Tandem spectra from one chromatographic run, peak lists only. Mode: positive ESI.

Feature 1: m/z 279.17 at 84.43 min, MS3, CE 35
Mass       abundance
94.783     16
120.884    19
128.892    16
132.930    18
147.162    22
182.976    25
219.256    18
221.077    53
243.254    38
261.378    100

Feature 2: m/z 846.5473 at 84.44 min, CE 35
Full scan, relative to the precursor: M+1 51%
Mass       abundance
688.396    58
689.456    35
728.445    64
729.471    26
792.326    7
793.384    13
810.482    50
811.483    49
828.463    100
829.572    63

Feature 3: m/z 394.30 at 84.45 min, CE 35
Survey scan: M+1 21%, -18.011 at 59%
Mass       abundance
211.045    17
231.163    10
257.080    17
317.075    16
341.335    100
344.980    15
349.160    11
352.309    8
376.220    35
377.257    33

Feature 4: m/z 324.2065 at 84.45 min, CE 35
Mass       abundance
212.163    2
268.218    100

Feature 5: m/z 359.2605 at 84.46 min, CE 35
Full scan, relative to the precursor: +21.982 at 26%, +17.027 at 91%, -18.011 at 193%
Mass       abundance
207.254    5
218.984    3
264.171    9
265.312    13
291.291    11
309.114    3
315.206    7
318.059    3
341.281    100
342.124    5

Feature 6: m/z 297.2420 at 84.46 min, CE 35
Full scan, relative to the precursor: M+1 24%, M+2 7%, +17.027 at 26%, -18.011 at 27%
Mass       abundance
123.020    3
197.178    6
199.180    3
208.978    2
213.256    2
233.241    3
239.077    11
255.313    5
261.128    3
279.196    100

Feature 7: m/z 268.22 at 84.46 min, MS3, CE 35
Mass       abundance
212.087    100
252.189    7

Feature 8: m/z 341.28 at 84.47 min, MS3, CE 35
Mass       abundance
120.924    11
134.999    6
158.923    10
233.339    4
234.906    8
247.413    13
269.895    4
305.329    5
313.056    14
323.310    100

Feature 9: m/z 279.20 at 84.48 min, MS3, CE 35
Mass       abundance
104.971    8
108.900    14
147.174    9
166.810    9
173.009    8
183.053    27
221.126    55
237.279    18
243.129    38
261.212    100

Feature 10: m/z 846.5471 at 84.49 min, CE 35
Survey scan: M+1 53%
Mass       abundance
688.479    47
689.455    36
696.712    6
728.462    49
729.399    45
793.450    11
810.613    53
811.611    47
828.525    100
829.514    71

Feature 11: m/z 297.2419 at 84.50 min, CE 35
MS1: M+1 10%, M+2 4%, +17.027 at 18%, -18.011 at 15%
Mass       abundance
169.008    3
183.042    4
197.089    4
211.077    4
225.122    2
237.201    2
239.196    12
256.898    2
261.198    5
279.157    100

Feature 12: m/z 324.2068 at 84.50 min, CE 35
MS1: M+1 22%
Mass       abundance
212.134    4
268.137    100

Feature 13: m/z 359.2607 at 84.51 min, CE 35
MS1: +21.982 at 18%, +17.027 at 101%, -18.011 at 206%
Mass       abundance
187.145    2
191.079    2
251.308    25
265.332    10
273.214    3
299.096    3
323.253    6
341.263    100

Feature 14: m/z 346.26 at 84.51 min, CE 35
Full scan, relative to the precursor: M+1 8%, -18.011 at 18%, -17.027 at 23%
Mass       abundance
141.099    23
183.033    11
278.978    42
279.758    12
293.176    12
310.106    48
311.070    23
314.992    19
328.072    100
328.932    89

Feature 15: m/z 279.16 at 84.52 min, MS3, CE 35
Mass       abundance
92.951     14
109.189    20
120.855    16
161.157    24
173.069    31
174.947    22
221.291    42
243.299    17
251.166    35
261.204    100

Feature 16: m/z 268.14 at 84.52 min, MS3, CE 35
Mass       abundance
183.945    4
212.042    100
252.128    11

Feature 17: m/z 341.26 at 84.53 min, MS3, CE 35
Mass       abundance
107.149    20
159.446    18
169.017    14
219.129    15
233.209    67
239.034    27
251.274    55
305.244    25
312.984    16
323.403    100

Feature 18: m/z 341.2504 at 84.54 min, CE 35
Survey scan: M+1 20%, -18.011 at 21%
Mass       abundance
120.976    2
135.066    5
231.139    3
247.235    9
299.208    3
305.235    4
323.249    100

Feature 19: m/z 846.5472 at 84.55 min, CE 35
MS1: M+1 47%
Mass       abundance
688.464    33
689.400    12
728.401    52
729.426    31
792.570    7
793.581    4
810.472    53
811.563    31
828.517    100
829.542    35

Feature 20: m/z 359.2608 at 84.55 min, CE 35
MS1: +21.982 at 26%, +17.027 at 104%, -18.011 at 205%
Mass       abundance
247.262    4
251.304    5
265.324    7
341.311    100
342.402    3

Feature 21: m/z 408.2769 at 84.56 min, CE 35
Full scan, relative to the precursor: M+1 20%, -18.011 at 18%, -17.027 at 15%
Mass       abundance
121.009    16
243.270    19
323.063    17
341.381    69
350.076    27
355.269    16
359.143    22
390.019    68
391.002    100
399.790    38

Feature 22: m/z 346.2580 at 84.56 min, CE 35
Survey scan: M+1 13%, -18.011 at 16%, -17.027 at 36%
Mass       abundance
142.823    11
151.152    11
159.185    12
171.223    8
269.092    11
293.220    23
297.319    24
326.109    9
328.160    100
328.950    28

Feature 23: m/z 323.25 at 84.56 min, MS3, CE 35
Mass       abundance
169.048    11
171.023    24
182.929    53
195.497    14
197.121    10
245.252    22
247.271    23
295.270    14
303.411    13
305.368    100

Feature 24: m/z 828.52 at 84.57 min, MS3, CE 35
Mass       abundance
359.018    27
418.622    13
593.745    13
688.450    10
810.522    100

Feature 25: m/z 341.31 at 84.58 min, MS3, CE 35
Mass       abundance
120.969    18
135.126    13
174.123    13
175.165    20
231.460    9
233.296    63
251.219    12
253.138    39
313.392    9
323.191    100

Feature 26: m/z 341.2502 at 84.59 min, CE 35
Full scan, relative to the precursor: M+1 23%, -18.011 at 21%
Mass       abundance
135.072    4
231.109    3
247.229    5
305.227    2
323.248    100

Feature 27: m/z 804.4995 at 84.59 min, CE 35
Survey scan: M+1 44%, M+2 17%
Mass       abundance
545.650    25
586.408    74
587.357    88
668.384    42
669.379    100
686.529    38
687.486    54
768.817    38
786.565    56
787.528    81

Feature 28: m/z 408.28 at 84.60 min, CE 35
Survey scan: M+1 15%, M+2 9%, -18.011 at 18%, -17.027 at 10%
Mass       abundance
210.194    16
239.194    16
241.170    60
341.068    54
363.025    16
367.256    20
373.191    26
390.258    100
391.088    39
398.741    29

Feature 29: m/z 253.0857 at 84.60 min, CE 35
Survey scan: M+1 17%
Mass       abundance
94.922     9
151.044    86
165.196    9
195.116    15
196.970    10
210.953    12
217.115    30
225.263    45
235.242    100
238.199    16

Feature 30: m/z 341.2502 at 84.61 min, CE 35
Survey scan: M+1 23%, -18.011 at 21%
Mass       abundance
247.263    2
301.139    3
307.242    7
325.201    100

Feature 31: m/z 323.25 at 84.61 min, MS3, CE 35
Mass       abundance
169.012    17
183.091    33
197.055    32
245.215    24
247.299    34
267.392    11
277.346    10
295.253    11
303.292    11
305.211    100

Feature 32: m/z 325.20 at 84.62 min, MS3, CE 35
Mass       abundance
93.005     6
109.347    4
171.180    7
182.119    5
185.087    7
199.043    4
247.133    21
265.325    5
297.204    8
307.291    100

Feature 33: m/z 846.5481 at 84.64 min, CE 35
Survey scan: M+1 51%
Mass       abundance
349.731    8
534.565    6
688.519    49
689.291    3
728.396    67
730.862    3
792.588    32
810.488    72
827.515    7
828.598    100

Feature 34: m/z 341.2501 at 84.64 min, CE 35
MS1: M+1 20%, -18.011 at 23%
Mass       abundance
108.952    2
121.034    2
135.020    3
231.111    5
245.116    2
247.291    4
299.216    3
305.374    3
323.273    100

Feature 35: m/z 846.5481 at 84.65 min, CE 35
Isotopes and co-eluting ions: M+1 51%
Mass       abundance
689.543    48
690.600    11
729.500    36
730.539    38
794.136    21
811.533    39
812.628    46
829.806    100
830.693    89
831.496    19

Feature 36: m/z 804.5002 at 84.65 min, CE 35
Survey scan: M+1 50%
Mass       abundance
586.319    38
587.368    100
626.391    12
628.383    18
643.368    13
664.753    12
686.716    27
687.501    40
769.369    31
787.391    80

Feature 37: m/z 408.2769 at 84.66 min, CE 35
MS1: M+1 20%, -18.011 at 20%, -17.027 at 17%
Mass       abundance
230.971    15
257.270    9
328.108    10
341.219    100
358.377    13
366.967    14
372.844    18
389.392    12
390.403    89
391.222    34

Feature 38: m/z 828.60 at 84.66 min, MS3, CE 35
Mass       abundance
516.731    5
637.536    3
688.617    5
810.535    100

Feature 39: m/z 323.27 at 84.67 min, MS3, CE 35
Mass       abundance
143.092    9
168.842    14
183.156    26
197.131    9
205.075    12
209.347    8
245.256    21
247.277    25
287.334    18
305.232    100

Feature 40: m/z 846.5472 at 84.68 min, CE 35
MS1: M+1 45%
Mass       abundance
688.352    55
727.882    3
728.485    56
792.312    9
809.933    7
810.651    81
825.942    2
827.907    14
828.519    100

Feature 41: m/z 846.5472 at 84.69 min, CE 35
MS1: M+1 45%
Mass       abundance
628.511    16
670.360    28
689.349    31
690.103    32
727.750    15
729.506    24
811.476    26
829.415    24
830.403    100
831.454    19

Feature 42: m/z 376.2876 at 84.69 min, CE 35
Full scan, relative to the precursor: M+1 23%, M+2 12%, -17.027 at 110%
Mass       abundance
148.860    6
246.897    9
271.790    7
327.253    6
331.411    5
334.211    5
335.214    14
341.214    100
358.216    40
359.104    76

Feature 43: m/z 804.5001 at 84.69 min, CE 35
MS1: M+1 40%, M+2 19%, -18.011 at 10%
Mass       abundance
546.381    17
586.462    42
587.497    49
669.447    85
671.236    17
686.606    33
687.547    41
751.598    18
769.378    32
787.160    100

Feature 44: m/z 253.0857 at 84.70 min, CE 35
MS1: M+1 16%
Mass       abundance
128.921    13
147.024    19
151.053    89
168.832    15
197.025    19
207.203    27
210.858    33
217.069    43
235.164    100
238.073    12

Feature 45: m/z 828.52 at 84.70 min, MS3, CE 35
Mass       abundance
516.155    4
534.600    5
627.598    20
656.180    13
721.061    2
792.594    8
810.607    100

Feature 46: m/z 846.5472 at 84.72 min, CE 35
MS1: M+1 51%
Mass       abundance
688.466    72
728.445    51
792.343    7
810.550    63
828.510    100

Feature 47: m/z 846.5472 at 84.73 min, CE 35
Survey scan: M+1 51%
Mass       abundance
688.458    16
689.460    40
690.521    16
729.503    38
730.689    22
811.539    61
812.510    88
829.604    100
830.626    91
831.392    42

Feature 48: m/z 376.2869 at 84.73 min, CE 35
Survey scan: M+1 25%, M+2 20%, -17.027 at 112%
Mass       abundance
225.827    5
291.203    13
315.255    6
320.377    9
327.306    25
341.122    100
345.053    19
358.250    48
359.135    86
367.249    10

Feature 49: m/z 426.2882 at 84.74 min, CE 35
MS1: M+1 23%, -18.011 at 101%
Mass       abundance
261.138    5
263.005    7
276.088    5
318.147    5
359.086    16
377.105    7
390.217    5
408.046    100
409.139    22
416.936    27

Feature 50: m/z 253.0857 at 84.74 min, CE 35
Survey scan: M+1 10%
Mass       abundance
108.850    11
151.096    17
152.810    13
160.971    16
192.892    10
212.121    14
225.171    31
235.274    100
238.116    13

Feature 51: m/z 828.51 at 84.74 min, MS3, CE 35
Mass       abundance
480.074    2
516.605    4
566.376    7
688.530    2
728.615    8
792.545    20
810.477    100
811.181    4

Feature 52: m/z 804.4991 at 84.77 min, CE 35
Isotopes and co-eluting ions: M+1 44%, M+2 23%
Mass       abundance
586.374    100
645.344    20
646.090    10
663.353    13
668.374    67
686.480    56
750.328    13
768.476    62
786.362    96
787.376    10

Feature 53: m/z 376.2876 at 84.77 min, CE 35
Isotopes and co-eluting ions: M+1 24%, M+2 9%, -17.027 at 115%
Mass       abundance
169.053    6
193.078    5
229.165    10
233.246    6
249.213    6
291.284    13
327.268    15
341.240    100
358.218    50
359.077    52

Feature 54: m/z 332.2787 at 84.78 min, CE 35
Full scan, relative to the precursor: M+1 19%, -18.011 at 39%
Mass       abundance
145.961    38
155.111    39
161.031    44
167.071    39
177.043    23
236.221    33
247.127    74
253.238    26
296.925    100
315.268    58

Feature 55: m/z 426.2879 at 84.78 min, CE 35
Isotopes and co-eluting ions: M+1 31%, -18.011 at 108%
Mass       abundance
202.952    16
272.930    13
290.888    31
320.737    34
332.213    35
372.350    13
408.247    100
409.425    28
411.220    33

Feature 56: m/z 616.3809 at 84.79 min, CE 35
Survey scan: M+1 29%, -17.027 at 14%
Mass       abundance
251.154    5
309.036    4
323.137    6
367.255    18
381.154    5
407.064    4
425.168    7
483.196    23
541.224    32
599.132    100

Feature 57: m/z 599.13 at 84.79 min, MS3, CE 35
Mass       abundance
175.071    13
235.145    10
247.148    28
332.699    9
349.476    17
367.199    63
483.360    100
523.566    21
541.466    76
563.538    31

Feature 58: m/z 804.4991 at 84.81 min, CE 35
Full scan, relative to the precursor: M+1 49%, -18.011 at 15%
Mass       abundance
527.528    14
546.320    13
586.345    47
627.162    13
668.366    91
686.400    48
704.660    34
750.794    49
768.468    50
786.358    100

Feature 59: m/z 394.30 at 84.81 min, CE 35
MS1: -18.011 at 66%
Mass       abundance
247.105    47
285.046    81
304.247    53
323.217    37
329.221    32
333.210    44
341.240    100
349.847    35
363.147    23
376.441    72

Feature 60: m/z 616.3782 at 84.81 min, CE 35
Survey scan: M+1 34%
Mass       abundance
251.279    3
308.979    6
323.212    8
367.160    12
407.302    5
425.120    15
483.238    36
541.141    44
598.176    9
599.239    100

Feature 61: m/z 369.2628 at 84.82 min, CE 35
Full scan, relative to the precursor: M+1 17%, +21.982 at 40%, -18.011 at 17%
Mass       abundance
211.159    3
275.149    8
295.262    3
312.337    8
322.913    7
327.192    16
328.135    10
351.152    100

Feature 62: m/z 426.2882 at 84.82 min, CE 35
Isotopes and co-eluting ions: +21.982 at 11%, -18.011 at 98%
Mass       abundance
281.044    8
304.223    5
332.274    5
372.058    6
380.280    14
382.460    6
385.363    6
390.310    11
408.205    100
408.822    7

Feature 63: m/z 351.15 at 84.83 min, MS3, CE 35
Mass       abundance
121.274    11
163.291    8
179.230    9
213.228    10
231.439    9
267.167    9
277.224    100
295.156    43
307.422    8
333.200    11

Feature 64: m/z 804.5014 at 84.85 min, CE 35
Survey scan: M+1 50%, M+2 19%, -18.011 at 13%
Mass       abundance
546.335    28
586.459    57
627.443    21
663.458    13
668.497    55
686.454    52
750.507    29
768.657    39
785.692    12
786.373    100

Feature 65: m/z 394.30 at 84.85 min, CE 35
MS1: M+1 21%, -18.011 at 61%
Mass       abundance
142.979    9
185.205    15
235.901    13
256.981    13
271.076    12
341.365    100
347.940    16
349.181    10
375.910    53
377.384    29

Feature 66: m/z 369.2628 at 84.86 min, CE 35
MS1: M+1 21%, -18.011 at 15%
Mass       abundance
225.147    2
327.225    6
351.209    100

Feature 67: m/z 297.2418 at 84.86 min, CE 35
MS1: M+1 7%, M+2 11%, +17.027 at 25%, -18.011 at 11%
Mass       abundance
182.992    3
187.167    3
197.075    7
211.085    3
221.104    5
237.020    3
239.186    9
243.109    3
261.173    6
279.174    100

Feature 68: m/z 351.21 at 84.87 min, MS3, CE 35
Mass       abundance
145.114    12
151.127    17
165.316    13
178.900    16
189.037    10
241.398    21
259.119    19
277.246    100
295.415    27
333.130    9

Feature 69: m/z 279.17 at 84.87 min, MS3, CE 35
Mass       abundance
109.032    23
147.052    35
149.110    15
155.202    13
169.040    33
173.294    18
221.083    65
237.303    24
243.298    59
261.256    100

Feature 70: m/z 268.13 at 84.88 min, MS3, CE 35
Mass       abundance
212.044    100
252.190    7

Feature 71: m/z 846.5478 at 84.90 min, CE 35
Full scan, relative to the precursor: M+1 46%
Mass       abundance
688.418    55
689.505    60
728.439    57
729.582    38
792.582    6
793.698    11
810.512    41
811.540    52
828.498    100
829.481    84

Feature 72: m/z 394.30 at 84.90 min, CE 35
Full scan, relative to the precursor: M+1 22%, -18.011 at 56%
Mass       abundance
213.135    5
225.164    11
262.253    7
281.154    5
282.046    7
283.120    6
307.225    5
341.352    100
359.293    14
376.459    35

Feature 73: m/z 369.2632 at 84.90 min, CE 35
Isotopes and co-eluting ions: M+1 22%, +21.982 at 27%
Mass       abundance
199.062    3
236.776    2
281.257    4
299.235    2
327.229    3
328.151    3
351.320    100

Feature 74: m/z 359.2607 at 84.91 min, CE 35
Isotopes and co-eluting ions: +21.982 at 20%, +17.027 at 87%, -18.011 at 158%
Mass       abundance
142.817    4
179.178    3
251.159    4
265.173    2
271.163    4
315.223    5
322.998    7
341.296    100

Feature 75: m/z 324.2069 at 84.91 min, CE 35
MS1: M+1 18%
Mass       abundance
212.143    3
268.165    100

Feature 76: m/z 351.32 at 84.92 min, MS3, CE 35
Mass       abundance
151.167    6
173.098    9
179.036    6
184.975    6
221.231    8
259.213    9
277.232    100
295.262    40
305.132    7
333.225    13

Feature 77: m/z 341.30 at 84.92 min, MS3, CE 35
Mass       abundance
138.929    32
148.982    12
187.381    16
211.243    11
231.171    15
233.424    37
247.039    16
251.253    33
299.213    17
323.343    100

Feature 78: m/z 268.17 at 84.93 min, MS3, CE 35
Mass       abundance
212.046    100
252.102    5

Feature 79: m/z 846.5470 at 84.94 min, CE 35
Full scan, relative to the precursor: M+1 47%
Mass       abundance
688.470    38
689.500    42
728.463    31
729.492    20
792.350    9
793.687    12
810.701    52
811.632    39
828.627    81
829.547    100

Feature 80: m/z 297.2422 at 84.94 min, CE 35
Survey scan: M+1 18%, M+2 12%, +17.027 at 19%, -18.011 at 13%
Mass       abundance
210.971    4
225.258    5
237.197    3
239.263    6
251.193    2
253.316    3
261.267    6
279.167    100
279.851    2

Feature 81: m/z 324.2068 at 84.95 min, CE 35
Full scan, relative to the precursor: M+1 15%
Mass       abundance
212.045    3
268.121    100

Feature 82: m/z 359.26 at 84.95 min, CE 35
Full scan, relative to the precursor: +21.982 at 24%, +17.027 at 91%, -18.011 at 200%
Mass       abundance
187.048    3
200.969    2
251.249    20
310.147    3
313.232    3
323.210    4
341.280    100

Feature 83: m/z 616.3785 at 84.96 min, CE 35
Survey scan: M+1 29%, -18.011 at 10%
Mass       abundance
251.177    8
309.011    5
323.246    9
367.124    20
425.173    11
439.107    5
483.113    28
541.229    42
598.435    15
599.270    100

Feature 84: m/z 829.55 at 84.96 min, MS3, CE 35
Mass       abundance
286.514    3
384.024    4
393.369    13
422.945    10
728.596    13
791.760    4
810.630    25
811.478    100

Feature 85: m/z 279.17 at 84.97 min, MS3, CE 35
Mass       abundance
135.095    12
147.056    14
161.081    18
179.047    12
183.144    19
203.210    25
221.206    29
237.269    15
243.228    35
261.318    100

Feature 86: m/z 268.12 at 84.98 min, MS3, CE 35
Mass       abundance
212.046    100
252.041    4

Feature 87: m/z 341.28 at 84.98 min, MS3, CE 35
Mass       abundance
148.933    13
173.130    28
187.070    9
193.112    10
233.403    35
251.279    56
267.177    14
285.168    12
305.507    37
323.231    100

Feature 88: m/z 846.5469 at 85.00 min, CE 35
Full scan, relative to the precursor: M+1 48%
Mass       abundance
688.526    56
689.472    35
728.452    60
729.628    31
792.610    13
793.491    3
810.545    47
811.516    48
828.498    100
829.492    69

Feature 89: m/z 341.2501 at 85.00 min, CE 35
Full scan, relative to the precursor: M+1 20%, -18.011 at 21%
Mass       abundance
121.113    3
135.055    3
231.060    8
247.302    7
299.328    2
323.365    100

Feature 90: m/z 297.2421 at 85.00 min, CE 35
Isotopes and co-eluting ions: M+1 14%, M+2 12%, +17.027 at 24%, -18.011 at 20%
Mass       abundance
197.091    5
210.930    2
225.191    3
227.094    3
237.278    4
239.137    13
251.043    2
261.256    4
279.225    100

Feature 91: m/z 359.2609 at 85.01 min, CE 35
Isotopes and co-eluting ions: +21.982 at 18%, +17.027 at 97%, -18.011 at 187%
Mass       abundance
247.175    7
265.263    10
341.201    100

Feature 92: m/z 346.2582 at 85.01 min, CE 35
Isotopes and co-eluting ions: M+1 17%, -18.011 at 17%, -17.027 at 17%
Mass       abundance
235.204    25
239.262    39
241.152    40
275.271    32
292.786    47
297.043    31
310.182    18
311.051    47
328.359    99
329.130    100

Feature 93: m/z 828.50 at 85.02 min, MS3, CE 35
Mass       abundance
220.376    13
277.289    15
406.132    5
688.317    6
782.539    4
792.788    4
810.510    100

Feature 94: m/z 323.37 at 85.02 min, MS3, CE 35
Mass       abundance
167.091    15
182.937    47
205.087    17
227.289    21
245.265    62
267.111    19
277.097    16
287.255    14
305.223    100
313.055    16

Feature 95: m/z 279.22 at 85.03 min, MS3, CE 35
Mass       abundance
122.814    15
183.011    15
203.303    19
205.231    15
221.197    50
233.131    19
235.315    11
237.353    16
243.422    22
261.193    100

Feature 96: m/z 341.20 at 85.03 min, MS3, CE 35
Mass       abundance
121.052    14
172.923    9
233.417    9
251.062    14
259.195    9
321.097    13
323.300    100

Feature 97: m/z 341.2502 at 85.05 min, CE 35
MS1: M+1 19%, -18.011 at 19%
Mass       abundance
157.098    2
231.285    4
245.156    3
247.020    4
281.197    4
323.274    100

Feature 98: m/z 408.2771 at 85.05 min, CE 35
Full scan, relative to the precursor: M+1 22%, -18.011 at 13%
Mass       abundance
255.034    24
257.220    23
270.899    36
278.068    20
323.142    37
341.360    83
355.105    21
359.200    42
389.893    68
391.060    100

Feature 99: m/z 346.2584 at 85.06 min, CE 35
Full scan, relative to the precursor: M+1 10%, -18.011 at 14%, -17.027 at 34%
Mass       abundance
253.299    39
275.254    32
279.265    22
293.169    23
297.076    28
310.294    49
311.261    32
315.067    21
328.259    100
329.070    22

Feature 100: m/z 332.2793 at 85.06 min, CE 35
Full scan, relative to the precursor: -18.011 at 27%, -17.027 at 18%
Mass       abundance
101.007    21
246.737    24
253.035    28
254.211    18
279.272    22
281.290    20
297.043    71
313.959    48
314.664    100
315.381    19

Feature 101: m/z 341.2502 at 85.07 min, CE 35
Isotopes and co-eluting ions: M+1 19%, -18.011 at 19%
Mass       abundance
247.219    2
307.187    4
325.248    100

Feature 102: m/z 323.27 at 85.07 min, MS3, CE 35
Mass       abundance
169.092    25
183.162    46
197.102    45
209.100    8
245.199    23
247.237    41
265.497    11
287.325    17
295.372    29
305.336    100

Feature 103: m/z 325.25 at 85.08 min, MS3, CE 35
Mass       abundance
169.105    7
177.261    8
197.249    7
203.302    5
207.029    6
211.137    12
213.348    5
247.230    48
305.181    6
307.300    100

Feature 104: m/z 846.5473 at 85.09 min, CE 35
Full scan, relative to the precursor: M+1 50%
Mass       abundance
688.400    64
689.048    3
728.420    83
730.892    6
773.350    4
792.397    18
800.649    4
808.192    3
810.424    65
828.550    100

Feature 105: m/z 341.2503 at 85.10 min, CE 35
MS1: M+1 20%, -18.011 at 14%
Mass       abundance
121.112    2
135.049    3
187.178    2
231.131    8
247.297    5
305.269    3
323.287    100

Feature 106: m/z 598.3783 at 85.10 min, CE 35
Mass       abundance
383.199    100
385.261    15
400.890    19
563.130    70
580.523    28

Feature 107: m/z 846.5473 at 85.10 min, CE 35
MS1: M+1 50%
Mass       abundance
689.457    32
690.497    67
693.079    20
729.582    74
730.499    39
811.480    40
812.570    34
829.590    100
830.601    78
831.448    27

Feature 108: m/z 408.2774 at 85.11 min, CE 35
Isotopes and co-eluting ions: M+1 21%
Mass       abundance
186.222    27
271.160    36
341.178    66
355.120    18
373.062    26
390.191    100
391.153    15
393.018    18

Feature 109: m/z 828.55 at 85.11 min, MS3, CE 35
Mass       abundance
236.912    6
670.327    2
688.574    3
728.592    6
757.882    7
792.602    7
810.547    100

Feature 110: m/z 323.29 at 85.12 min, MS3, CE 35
Mass       abundance
132.938    69
135.142    18
143.222    38
169.045    78
183.062    100
199.106    52
219.479    20
291.347    29
293.403    53
305.197    51

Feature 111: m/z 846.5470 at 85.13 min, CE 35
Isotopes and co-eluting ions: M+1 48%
Mass       abundance
687.772    5
688.548    45
728.493    57
786.601    2
792.452    11
808.779    2
810.445    66
827.792    6
828.610    100

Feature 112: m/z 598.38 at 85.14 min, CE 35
Mass       abundance
189.939    48
401.181    45
416.724    34
467.492    37
538.868    69
549.137    46
557.028    62
567.004    100
579.730    60

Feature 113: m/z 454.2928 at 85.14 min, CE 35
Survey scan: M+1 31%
Mass       abundance
181.123    3
199.124    4
313.354    38
393.187    4
408.419    3
436.277    100

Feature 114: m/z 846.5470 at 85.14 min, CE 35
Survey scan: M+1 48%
Mass       abundance
435.333    20
689.169    34
690.430    54
729.493    69
730.394    46
811.385    69
812.564    36
829.461    61
830.594    100
831.409    18

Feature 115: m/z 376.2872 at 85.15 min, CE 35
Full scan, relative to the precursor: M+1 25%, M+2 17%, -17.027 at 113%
Mass       abundance
151.002    4
179.016    8
223.046    5
230.776    4
254.907    5
334.670    7
341.359    100
344.947    7
358.017    21
359.098    68

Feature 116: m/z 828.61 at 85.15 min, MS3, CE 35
Mass       abundance
534.404    5
708.445    15
728.351    21
792.539    36
810.692    100

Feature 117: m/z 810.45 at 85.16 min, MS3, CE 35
Mass       abundance
303.717    100
792.713    70

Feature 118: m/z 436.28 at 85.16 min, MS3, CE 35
Mass       abundance
186.189    4
215.961    10
247.352    3
282.548    6
283.209    9
345.367    7
388.513    4
390.288    10
393.266    100
418.695    5

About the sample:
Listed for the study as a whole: food metagenome, blank sample
Mass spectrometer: LTQ-FT (Thermo Fisher Scientific)
Sample: organism: food metagenome; food: Tofu
Data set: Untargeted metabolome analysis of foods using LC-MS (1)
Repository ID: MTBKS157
